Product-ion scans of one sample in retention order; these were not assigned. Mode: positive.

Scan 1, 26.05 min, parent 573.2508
[271.113, 38]
[272.114, 16]
[325.127, 17]
[343.136, 350]
[344.137, 49]
[345.141, 17]
[457.199, 28]
[501.230, 144]
[502.238, 18]
[573.249, 1000]

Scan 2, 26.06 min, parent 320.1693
[100.047, 1000]
[100.112, 41]
[100.134, 55]
[100.960, 54]
[105.924, 348]
[105.974, 46]
[106.946, 153]
[114.926, 118]
[120.952, 461]
[121.043, 93]
[121.104, 109]
[125.063, 155]
[148.836, 162]
[148.919, 57]
[151.023, 40]
[154.885, 64]
[157.090, 79]
[163.811, 54]
[173.075, 47]
[179.075, 286]
[202.911, 630]
[240.854, 77]
[242.904, 73]
[249.101, 221]
[264.876, 377]
[293.822, 70]

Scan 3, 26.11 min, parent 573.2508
[271.118, 28]
[343.133, 284]
[344.136, 52]
[457.206, 17]
[485.199, 18]
[501.228, 122]
[502.222, 68]
[503.232, 17]
[573.249, 1000]

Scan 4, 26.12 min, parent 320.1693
[100.047, 1000]
[100.129, 48]
[108.915, 135]
[109.099, 144]
[109.129, 42]
[112.980, 88]
[116.067, 64]
[118.923, 148]
[120.969, 103]
[125.052, 51]
[126.061, 116]
[126.984, 92]
[130.882, 207]
[131.016, 173]
[140.955, 251]
[142.949, 150]
[158.913, 142]
[171.863, 97]
[181.070, 123]
[181.927, 101]
[186.930, 77]
[187.923, 108]
[202.070, 148]
[202.905, 382]
[203.136, 72]

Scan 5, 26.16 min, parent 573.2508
[253.097, 12]
[269.138, 13]
[271.113, 91]
[272.114, 20]
[325.116, 16]
[343.134, 285]
[344.135, 38]
[345.130, 14]
[403.184, 13]
[413.179, 21]
[429.193, 12]
[501.226, 136]
[502.227, 28]
[517.139, 14]
[573.249, 1000]

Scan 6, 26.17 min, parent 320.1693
[100.046, 1000]
[100.093, 76]
[101.056, 144]
[112.928, 64]
[112.970, 179]
[128.874, 90]
[134.905, 183]
[138.978, 176]
[139.016, 58]
[154.927, 129]
[182.992, 203]
[184.109, 192]
[196.953, 50]
[201.092, 87]
[202.904, 319]
[227.077, 59]
[244.874, 146]
[274.156, 100]

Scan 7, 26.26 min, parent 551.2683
[100.046, 1000]
[100.098, 145]
[101.049, 135]
[102.874, 48]
[164.925, 207]
[164.967, 88]
[177.084, 153]
[189.010, 460]
[196.938, 262]
[196.975, 110]
[205.086, 189]
[223.083, 144]
[233.058, 269]
[240.730, 47]
[241.041, 71]
[259.761, 55]
[261.108, 214]
[268.842, 48]
[279.039, 48]
[311.032, 111]
[367.023, 80]
[371.155, 76]
[375.090, 254]
[375.895, 82]
[423.029, 299]
[423.224, 71]
[491.431, 57]
[544.864, 48]

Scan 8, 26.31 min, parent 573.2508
[108.019, 15]
[253.099, 15]
[271.112, 53]
[272.111, 19]
[325.126, 31]
[343.133, 350]
[344.137, 86]
[345.139, 38]
[485.199, 21]
[501.225, 174]
[502.233, 57]
[573.249, 1000]

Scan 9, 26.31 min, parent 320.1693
[100.048, 1000]
[101.064, 191]
[101.934, 109]
[105.031, 258]
[105.067, 63]
[118.042, 132]
[122.987, 84]
[125.060, 260]
[125.086, 120]
[128.942, 155]
[140.950, 251]
[146.868, 73]
[146.927, 176]
[150.837, 79]
[165.102, 131]
[168.902, 180]
[171.057, 106]
[183.908, 261]
[184.895, 265]
[189.984, 177]
[190.870, 63]
[202.905, 94]
[204.884, 128]
[213.273, 73]
[220.912, 125]
[222.853, 147]
[227.159, 86]
[242.866, 80]

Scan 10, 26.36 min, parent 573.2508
[253.107, 19]
[271.116, 79]
[343.135, 456]
[344.141, 83]
[501.229, 144]
[502.221, 32]
[573.250, 1000]

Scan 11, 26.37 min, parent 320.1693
[100.048, 1000]
[100.107, 57]
[101.048, 137]
[125.060, 428]
[139.094, 63]
[151.914, 233]
[152.927, 52]
[158.901, 124]
[169.100, 137]
[173.897, 67]
[180.170, 46]
[194.080, 111]
[199.131, 51]
[202.941, 43]
[210.032, 104]
[294.852, 43]

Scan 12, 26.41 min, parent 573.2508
[107.050, 23]
[155.073, 20]
[271.115, 35]
[289.124, 22]
[343.137, 441]
[344.138, 79]
[455.776, 18]
[501.230, 256]
[502.230, 80]
[541.822, 49]
[573.250, 1000]

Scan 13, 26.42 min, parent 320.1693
[100.049, 1000]
[100.866, 50]
[100.924, 263]
[102.046, 66]
[108.978, 47]
[112.864, 250]
[118.934, 119]
[127.971, 55]
[128.949, 311]
[144.007, 46]
[147.080, 47]
[149.006, 86]
[160.095, 221]
[191.021, 190]
[191.072, 47]
[202.903, 567]
[214.855, 57]
[216.926, 114]
[216.952, 57]
[224.158, 205]
[237.055, 344]
[239.113, 458]
[268.199, 46]

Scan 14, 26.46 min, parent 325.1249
[106.069, 136]
[111.041, 185]
[118.921, 552]
[118.966, 43]
[123.058, 339]
[128.940, 106]
[150.923, 84]
[151.077, 42]
[155.082, 501]
[160.117, 91]
[162.097, 237]
[164.868, 77]
[174.877, 365]
[177.912, 49]
[181.062, 87]
[181.867, 44]
[184.890, 210]
[200.928, 116]
[202.826, 44]
[203.104, 63]
[212.228, 43]
[220.922, 1000]
[221.891, 134]
[234.894, 140]
[307.941, 64]
[321.785, 42]

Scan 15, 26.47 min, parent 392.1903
[100.049, 1000]
[101.044, 262]
[140.918, 234]
[143.135, 120]
[144.080, 69]
[167.068, 560]
[172.863, 158]
[174.860, 141]
[175.077, 122]
[183.144, 205]
[198.019, 174]
[214.851, 179]
[215.852, 44]
[220.099, 228]
[232.889, 76]
[240.853, 81]
[270.819, 119]
[293.808, 148]
[355.363, 74]

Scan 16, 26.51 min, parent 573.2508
[209.083, 16]
[253.101, 16]
[269.091, 16]
[271.109, 68]
[343.134, 326]
[344.134, 59]
[429.214, 13]
[485.192, 21]
[501.227, 161]
[502.223, 52]
[573.248, 1000]

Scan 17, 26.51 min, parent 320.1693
[100.048, 1000]
[114.942, 298]
[122.946, 112]
[143.089, 63]
[144.930, 154]
[145.106, 79]
[154.977, 65]
[155.034, 236]
[156.906, 191]
[163.042, 49]
[165.916, 245]
[178.910, 151]
[184.896, 254]
[198.921, 279]
[202.902, 153]
[217.882, 52]
[217.908, 45]
[220.917, 245]

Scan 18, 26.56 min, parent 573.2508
[100.045, 12]
[109.022, 12]
[123.041, 16]
[147.119, 14]
[223.102, 12]
[239.004, 14]
[253.101, 24]
[271.115, 24]
[272.117, 18]
[285.071, 16]
[343.135, 283]
[344.137, 41]
[345.136, 13]
[345.775, 11]
[357.802, 12]
[418.790, 13]
[501.230, 148]
[502.228, 81]
[573.250, 1000]

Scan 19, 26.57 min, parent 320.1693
[100.044, 1000]
[100.927, 143]
[112.900, 265]
[122.059, 297]
[125.061, 77]
[126.065, 180]
[128.946, 451]
[129.025, 84]
[130.889, 113]
[134.059, 84]
[136.921, 99]
[142.069, 101]
[145.062, 179]
[145.983, 235]
[146.939, 421]
[147.087, 65]
[153.052, 146]
[158.918, 73]
[159.117, 561]
[159.902, 98]
[172.853, 286]
[184.929, 113]
[198.926, 140]
[200.931, 94]
[202.904, 449]
[216.850, 183]
[218.067, 155]
[249.882, 179]

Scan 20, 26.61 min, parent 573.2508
[167.061, 11]
[169.042, 12]
[253.103, 41]
[271.112, 30]
[272.120, 36]
[289.125, 14]
[304.051, 27]
[325.119, 18]
[343.135, 260]
[344.133, 57]
[457.206, 12]
[485.177, 11]
[501.226, 114]
[502.227, 42]
[573.249, 1000]

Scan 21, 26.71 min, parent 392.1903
[100.045, 1000]
[101.049, 479]
[110.052, 142]
[124.067, 42]
[124.122, 88]
[136.061, 157]
[156.932, 44]
[162.125, 390]
[171.010, 342]
[172.934, 101]
[176.871, 167]
[220.920, 74]
[228.879, 98]
[230.007, 59]
[249.146, 245]
[272.802, 201]
[276.846, 96]
[286.274, 222]
[286.319, 47]
[286.783, 55]
[294.116, 54]
[305.130, 56]
[348.108, 64]

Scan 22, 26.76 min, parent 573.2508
[100.044, 11]
[152.040, 12]
[226.100, 16]
[269.088, 17]
[271.115, 16]
[289.120, 23]
[300.159, 11]
[325.130, 34]
[341.142, 13]
[343.135, 259]
[344.136, 54]
[412.725, 13]
[413.161, 10]
[455.237, 12]
[485.203, 21]
[501.229, 151]
[502.233, 53]
[573.248, 1000]

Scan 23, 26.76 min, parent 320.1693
[100.046, 1000]
[101.048, 97]
[115.039, 275]
[120.950, 105]
[132.042, 67]
[132.952, 104]
[134.892, 190]
[140.066, 76]
[147.012, 178]
[148.035, 279]
[163.893, 101]
[177.057, 110]
[186.902, 111]
[189.018, 250]
[199.136, 44]
[244.867, 72]

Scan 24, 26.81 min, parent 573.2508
[271.116, 15]
[289.126, 39]
[343.135, 366]
[344.133, 90]
[371.153, 31]
[407.221, 18]
[485.181, 20]
[501.232, 163]
[502.228, 54]
[573.249, 1000]

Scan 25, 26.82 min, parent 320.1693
[100.050, 1000]
[100.089, 67]
[122.883, 228]
[125.058, 135]
[129.067, 56]
[142.945, 98]
[147.097, 161]
[161.060, 116]
[163.167, 40]
[170.883, 76]
[202.044, 112]
[202.096, 40]
[202.906, 186]
[203.235, 45]
[220.918, 105]
[256.822, 93]
[257.832, 168]

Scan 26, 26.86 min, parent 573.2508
[113.022, 15]
[253.101, 25]
[271.114, 69]
[272.118, 28]
[343.135, 323]
[344.139, 87]
[345.146, 19]
[486.199, 22]
[501.231, 113]
[502.231, 61]
[526.968, 16]
[573.250, 1000]

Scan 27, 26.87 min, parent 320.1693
[100.046, 1000]
[100.869, 56]
[101.912, 81]
[109.096, 179]
[111.892, 404]
[117.066, 242]
[122.095, 76]
[125.056, 104]
[134.927, 189]
[134.970, 66]
[141.909, 316]
[143.083, 93]
[155.879, 169]
[159.091, 141]
[172.884, 139]
[184.899, 165]
[200.763, 90]
[211.213, 78]

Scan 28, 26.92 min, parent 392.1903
[100.046, 1000]
[100.094, 73]
[101.048, 283]
[109.099, 387]
[123.111, 58]
[151.073, 170]
[153.098, 96]
[153.125, 75]
[156.105, 265]
[156.883, 197]
[156.939, 175]
[164.982, 157]
[181.092, 219]
[196.928, 164]
[202.911, 110]
[212.856, 199]
[214.923, 63]
[216.835, 240]
[218.963, 86]
[220.998, 73]
[225.871, 66]
[249.087, 62]
[295.735, 117]
[311.327, 58]
[317.159, 215]

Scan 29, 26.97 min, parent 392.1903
[100.044, 1000]
[100.132, 283]
[106.058, 229]
[136.060, 158]
[139.079, 72]
[140.072, 377]
[140.912, 240]
[160.935, 260]
[163.105, 278]
[170.094, 61]
[196.903, 78]
[202.912, 174]
[212.855, 234]
[225.043, 67]
[232.842, 131]
[236.100, 80]
[246.805, 59]
[257.832, 186]
[272.862, 118]
[276.834, 44]
[286.791, 177]
[287.836, 241]
[287.888, 58]
[287.930, 44]
[305.966, 44]
[340.851, 191]
[374.269, 44]

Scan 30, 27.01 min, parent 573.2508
[187.059, 20]
[258.092, 12]
[271.111, 48]
[289.123, 14]
[325.121, 13]
[343.134, 294]
[344.142, 66]
[475.202, 13]
[485.188, 36]
[501.221, 119]
[502.234, 55]
[573.247, 1000]

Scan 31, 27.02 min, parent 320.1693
[100.047, 1000]
[100.102, 107]
[105.123, 53]
[107.085, 302]
[107.138, 44]
[124.929, 63]
[126.058, 171]
[128.938, 106]
[129.004, 49]
[132.941, 112]
[140.915, 61]
[141.109, 43]
[155.074, 64]
[157.928, 194]
[158.865, 71]
[161.098, 65]
[165.062, 185]
[176.979, 83]
[177.066, 49]
[184.898, 105]
[193.887, 43]
[198.932, 57]
[202.912, 602]
[207.955, 56]
[213.880, 52]
[221.259, 153]
[223.832, 92]
[243.201, 45]

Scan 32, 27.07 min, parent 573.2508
[139.002, 14]
[166.062, 28]
[186.101, 13]
[253.095, 18]
[271.115, 40]
[286.839, 13]
[325.127, 28]
[343.136, 313]
[344.136, 79]
[367.796, 17]
[413.177, 16]
[485.198, 21]
[486.201, 14]
[501.230, 138]
[502.235, 30]
[573.251, 1000]

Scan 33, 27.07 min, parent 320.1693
[100.045, 1000]
[100.985, 45]
[101.043, 149]
[112.921, 173]
[117.898, 54]
[125.054, 242]
[130.070, 86]
[136.070, 253]
[137.097, 162]
[148.829, 74]
[158.906, 227]
[159.115, 321]
[182.912, 97]
[186.134, 147]
[196.230, 47]
[202.896, 231]
[214.864, 347]
[215.871, 83]
[221.117, 77]
[256.813, 159]
[263.949, 47]

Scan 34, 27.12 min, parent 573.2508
[214.916, 14]
[253.101, 16]
[254.103, 12]
[271.111, 40]
[289.128, 14]
[297.119, 16]
[325.128, 52]
[343.136, 289]
[343.922, 13]
[344.127, 36]
[369.130, 14]
[429.201, 37]
[485.213, 18]
[486.201, 12]
[501.226, 156]
[502.227, 32]
[569.262, 15]
[573.252, 1000]

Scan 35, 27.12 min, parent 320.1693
[100.047, 1000]
[100.102, 61]
[100.921, 91]
[101.051, 119]
[101.922, 72]
[117.069, 134]
[118.918, 168]
[124.952, 169]
[130.062, 85]
[140.976, 57]
[144.908, 207]
[154.041, 77]
[171.061, 187]
[192.084, 124]
[198.879, 105]
[204.776, 72]
[205.098, 95]
[247.072, 174]
[316.763, 40]

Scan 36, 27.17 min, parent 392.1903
[100.044, 1000]
[101.050, 776]
[108.039, 134]
[112.995, 161]
[116.076, 151]
[117.050, 496]
[118.068, 340]
[119.017, 114]
[127.069, 392]
[136.055, 179]
[145.100, 180]
[151.055, 334]
[151.087, 114]
[153.050, 376]
[196.955, 142]
[215.169, 86]
[218.879, 154]
[222.073, 406]
[223.834, 481]
[232.088, 284]
[257.821, 81]
[267.852, 501]
[274.847, 121]
[274.876, 123]
[286.875, 115]
[343.123, 85]
[359.169, 116]
[375.156, 132]

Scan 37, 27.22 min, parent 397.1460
[103.010, 105]
[107.080, 321]
[119.031, 127]
[136.108, 81]
[144.048, 140]
[153.814, 91]
[153.849, 70]
[162.014, 62]
[173.137, 80]
[178.074, 120]
[178.103, 102]
[179.097, 472]
[180.872, 420]
[187.954, 60]
[188.915, 456]
[194.882, 151]
[199.036, 503]
[210.090, 60]
[210.876, 104]
[212.949, 122]
[215.879, 90]
[222.945, 1000]
[241.814, 51]
[250.945, 51]
[262.130, 60]
[319.070, 80]
[324.839, 174]
[362.407, 85]

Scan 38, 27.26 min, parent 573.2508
[133.071, 21]
[253.093, 26]
[271.119, 129]
[272.117, 17]
[299.141, 15]
[325.105, 14]
[326.120, 26]
[343.135, 313]
[344.140, 37]
[388.755, 18]
[430.206, 23]
[474.208, 15]
[485.197, 46]
[498.572, 16]
[501.226, 206]
[502.010, 16]
[502.241, 66]
[517.204, 21]
[573.250, 1000]

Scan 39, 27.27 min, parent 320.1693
[100.007, 51]
[100.046, 1000]
[101.046, 363]
[105.129, 47]
[112.040, 302]
[125.059, 183]
[126.064, 71]
[128.942, 308]
[134.892, 57]
[140.916, 101]
[142.987, 178]
[144.941, 245]
[144.977, 49]
[152.899, 113]
[154.893, 294]
[159.073, 299]
[160.879, 114]
[172.987, 168]
[181.102, 105]
[188.861, 51]
[198.921, 48]
[200.913, 79]
[204.895, 202]
[218.804, 125]
[220.922, 318]
[224.108, 56]
[250.117, 124]
[299.007, 99]

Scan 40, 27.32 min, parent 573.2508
[127.040, 13]
[133.085, 15]
[153.008, 11]
[191.098, 14]
[253.099, 29]
[257.087, 12]
[271.112, 71]
[272.116, 19]
[293.041, 11]
[299.181, 11]
[325.126, 31]
[331.888, 17]
[343.135, 257]
[344.131, 26]
[345.095, 15]
[415.182, 14]
[429.197, 12]
[485.215, 27]
[501.224, 209]
[502.229, 52]
[502.712, 14]
[517.297, 11]
[567.611, 14]
[573.251, 1000]

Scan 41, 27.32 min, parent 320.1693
[100.048, 1000]
[101.054, 41]
[123.043, 54]
[125.061, 53]
[134.040, 154]
[138.999, 194]
[141.953, 49]
[145.008, 129]
[150.839, 135]
[156.879, 55]
[170.929, 191]
[202.911, 424]
[202.962, 66]
[220.922, 102]
[256.823, 84]

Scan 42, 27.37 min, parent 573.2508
[115.049, 14]
[125.058, 15]
[164.070, 17]
[209.077, 21]
[241.119, 17]
[253.149, 22]
[271.111, 35]
[325.122, 45]
[343.134, 327]
[344.134, 95]
[413.175, 14]
[457.221, 16]
[485.194, 16]
[486.203, 31]
[501.231, 168]
[502.232, 65]
[573.250, 1000]

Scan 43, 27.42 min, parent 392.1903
[100.047, 1000]
[101.047, 163]
[136.060, 57]
[144.928, 60]
[176.100, 93]
[202.901, 66]
[216.116, 76]
[220.904, 117]
[232.869, 238]
[233.844, 74]
[284.174, 84]
[381.907, 96]

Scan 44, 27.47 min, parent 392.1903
[100.047, 297]
[109.069, 161]
[136.062, 233]
[150.063, 623]
[160.064, 332]
[164.868, 126]
[192.039, 69]
[198.885, 1000]
[199.199, 50]
[202.896, 212]
[207.202, 135]
[212.896, 200]
[213.195, 193]
[214.844, 119]
[216.897, 192]
[216.975, 51]
[219.868, 67]
[255.063, 313]
[257.826, 243]
[260.900, 494]
[264.023, 50]
[274.833, 405]
[280.037, 128]
[289.125, 136]
[290.985, 184]
[373.807, 70]
[379.037, 209]
[386.191, 59]

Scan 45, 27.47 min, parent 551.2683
[100.043, 1000]
[101.123, 179]
[109.100, 84]
[119.958, 134]
[155.110, 574]
[163.113, 256]
[169.007, 124]
[175.115, 79]
[176.177, 88]
[182.000, 71]
[197.129, 198]
[211.229, 132]
[259.169, 298]
[267.096, 568]
[269.924, 66]
[341.191, 144]
[342.747, 275]
[343.039, 91]
[343.172, 319]
[349.159, 180]
[356.006, 191]
[442.919, 66]
[447.209, 59]
[509.316, 66]
[533.313, 99]
[535.220, 112]
[536.209, 444]
[549.602, 68]

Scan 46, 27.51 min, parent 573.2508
[125.056, 26]
[271.110, 33]
[272.119, 19]
[312.138, 12]
[325.122, 24]
[326.122, 18]
[343.133, 295]
[344.138, 86]
[413.170, 23]
[415.186, 34]
[457.201, 13]
[458.196, 16]
[501.228, 175]
[502.224, 40]
[537.190, 15]
[573.250, 1000]

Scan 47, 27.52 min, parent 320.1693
[100.047, 1000]
[102.947, 106]
[106.065, 264]
[113.060, 310]
[121.105, 50]
[125.060, 383]
[128.953, 87]
[128.976, 57]
[146.111, 124]
[147.892, 44]
[156.877, 60]
[158.008, 219]
[188.035, 94]
[188.914, 64]
[202.903, 438]
[202.999, 44]
[212.869, 118]
[214.168, 75]
[220.922, 173]

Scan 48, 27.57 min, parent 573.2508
[100.111, 25]
[145.097, 18]
[253.105, 25]
[271.112, 49]
[343.136, 384]
[485.197, 28]
[486.213, 17]
[487.198, 18]
[501.231, 193]
[502.226, 64]
[573.248, 1000]

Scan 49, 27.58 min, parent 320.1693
[100.047, 1000]
[101.055, 119]
[124.940, 176]
[125.058, 99]
[126.057, 130]
[129.938, 185]
[132.935, 44]
[162.894, 125]
[168.897, 97]
[202.907, 110]
[205.013, 88]
[220.928, 94]
[222.921, 117]
[256.826, 133]

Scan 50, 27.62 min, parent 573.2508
[100.043, 14]
[271.117, 46]
[290.125, 14]
[326.143, 25]
[343.133, 314]
[344.132, 87]
[348.054, 16]
[370.152, 21]
[457.203, 28]
[465.056, 25]
[485.200, 33]
[501.227, 154]
[502.227, 31]
[503.254, 16]
[573.249, 1000]

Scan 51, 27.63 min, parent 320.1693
[100.048, 1000]
[100.985, 524]
[101.044, 535]
[107.072, 121]
[114.090, 40]
[118.144, 45]
[123.829, 46]
[125.059, 418]
[128.912, 433]
[148.966, 395]
[152.897, 391]
[152.963, 53]
[161.988, 78]
[172.939, 113]
[178.085, 130]
[184.894, 48]
[186.072, 198]
[188.926, 169]
[198.948, 316]
[202.907, 205]
[203.240, 62]
[213.887, 40]
[214.852, 162]
[223.820, 56]
[232.811, 106]
[256.049, 135]

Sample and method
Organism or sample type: Homo sapiens
Instrument: 6530 QTOF
Time: 0 h
Project: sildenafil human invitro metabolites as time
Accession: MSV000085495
